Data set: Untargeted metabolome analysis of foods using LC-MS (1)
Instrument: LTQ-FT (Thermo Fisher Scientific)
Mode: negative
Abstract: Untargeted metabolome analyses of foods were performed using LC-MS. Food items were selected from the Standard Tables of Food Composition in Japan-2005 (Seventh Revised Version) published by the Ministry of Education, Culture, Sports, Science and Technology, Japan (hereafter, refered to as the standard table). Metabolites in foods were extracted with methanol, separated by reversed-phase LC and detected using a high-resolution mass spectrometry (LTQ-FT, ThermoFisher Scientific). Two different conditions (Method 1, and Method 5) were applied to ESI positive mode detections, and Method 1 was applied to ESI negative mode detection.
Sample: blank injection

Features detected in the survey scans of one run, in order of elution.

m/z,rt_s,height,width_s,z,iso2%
453.253,4190,8.2e2,166,-,-
371.226,4194,1.7e3,99,1,-
407.247,4194,7.7e2,257,-,-
690.505,4197,2.0e3,27,-,-
613.785,4197,1.9e3,27,-,-
789.145,4197,1.4e3,17,-,-
424.932,4197,9.6e2,56,-,-
1104.792,4197,7.4e2,20,-,-
502.188,4197,7.0e2,33,-,-
311.169,4200,1.4e3,73,1,-
552.407,4200,1.2e3,27,-,-
424.925,4200,7.5e2,20,-,-
359.262,4200,5.8e2,23,-,-
339.200,4203,9.3e2,233,-,-
394.576,4203,9.3e2,27,-,-
517.968,4203,7.1e2,414,-,-
343.213,4203,6.0e2,43,-,-
613.768,4207,1.9e3,20,-,-
690.485,4207,1.8e3,17,-,-
552.392,4207,1.4e3,26,-,-
394.570,4207,8.7e2,20,-,-
1348.939,4207,8.6e2,36,-,-
460.331,4207,6.4e2,30,-,-
327.218,4210,9.1e2,83,-,-
394.563,4210,5.9e2,23,-,-
361.223,4210,5.8e2,207,-,-
421.263,4217,1.4e3,99,-,-
363.239,4217,5.3e2,86,-,-
424.939,4220,1.2e3,16,-,-
460.350,4220,9.4e2,26,-,-
502.201,4220,8.6e2,30,-,-
611.955,4220,5.3e2,434,-,-
371.226,4223,1.6e3,43,-,-
292.983,4223,7.0e2,26,-,-
1381.002,4227,1.1e3,16,-,-
339.236,4227,1.0e3,133,-,-
417.232,4227,5.9e2,103,-,-
269.176,4230,8.6e2,189,-,-
613.779,4233,1.2e3,20,-,-
520.467,4233,8.4e2,423,1,-
